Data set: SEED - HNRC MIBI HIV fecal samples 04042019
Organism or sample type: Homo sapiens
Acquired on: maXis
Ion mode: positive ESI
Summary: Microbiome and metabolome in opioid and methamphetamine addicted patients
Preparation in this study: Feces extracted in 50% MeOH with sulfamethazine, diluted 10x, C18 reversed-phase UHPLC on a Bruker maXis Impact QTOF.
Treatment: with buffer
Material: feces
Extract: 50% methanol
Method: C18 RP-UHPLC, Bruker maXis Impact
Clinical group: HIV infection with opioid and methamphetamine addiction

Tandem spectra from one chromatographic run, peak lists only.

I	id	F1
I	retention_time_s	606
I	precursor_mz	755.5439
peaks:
717.5034|0.009
755.5437|1.000
$$$$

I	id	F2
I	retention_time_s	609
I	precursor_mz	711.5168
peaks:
269.2490|0.007
711.5173|1.000
$$$$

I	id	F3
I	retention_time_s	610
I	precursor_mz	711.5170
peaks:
711.5176|1.000
$$$$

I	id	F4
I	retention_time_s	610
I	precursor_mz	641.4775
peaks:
236.2412|0.058
264.2659|0.104
283.2612|0.034
323.2001|0.184
323.2735|0.039
324.1987|0.068
325.2100|0.122
356.2755|0.045
358.2753|0.057
471.3398|0.080
472.3448|0.032
603.4353|0.392
604.4413|0.169
638.4664|0.034
638.5245|0.034
639.5074|0.034
641.4756|1.000
$$$$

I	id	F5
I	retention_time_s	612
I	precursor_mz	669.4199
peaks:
667.4912|1.000
669.4185|0.187
$$$$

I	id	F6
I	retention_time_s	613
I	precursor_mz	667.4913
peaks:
345.2412|0.005
667.4910|1.000
$$$$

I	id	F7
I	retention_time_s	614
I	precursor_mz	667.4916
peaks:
269.2475|0.007
555.3647|0.011
667.4910|1.000
$$$$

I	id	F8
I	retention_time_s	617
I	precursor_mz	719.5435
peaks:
177.0583|0.015
321.2415|0.015
339.2681|0.014
414.3045|0.070
415.3048|0.027
428.2933|0.021
438.2963|0.018
463.3533|0.023
465.3584|0.015
485.3568|0.015
493.3091|0.032
527.4093|0.024
673.4818|0.023
674.4731|0.022
689.4720|0.021
716.4590|0.042
717.5377|0.064
717.7239|0.021
717.9749|0.030
719.5443|1.000
$$$$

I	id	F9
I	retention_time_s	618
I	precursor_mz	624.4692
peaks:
477.9903|0.040
540.0060|0.107
558.0148|0.040
622.0286|1.000
624.4691|0.194
$$$$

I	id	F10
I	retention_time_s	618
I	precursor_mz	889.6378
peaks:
309.2816|0.021
310.2841|0.016
591.2599|0.010
592.2626|0.006
609.2697|0.008
886.6921|0.007
889.6373|1.000
$$$$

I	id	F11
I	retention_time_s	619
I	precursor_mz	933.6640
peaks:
309.2809|0.012
310.2842|0.010
699.4875|0.007
929.7064|0.010
930.6169|0.008
933.6644|1.000
$$$$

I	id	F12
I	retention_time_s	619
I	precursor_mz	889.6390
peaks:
309.2791|0.025
310.2823|0.018
311.2877|0.005
591.2610|0.011
592.2701|0.008
609.2712|0.007
887.5744|0.006
889.6384|1.000
$$$$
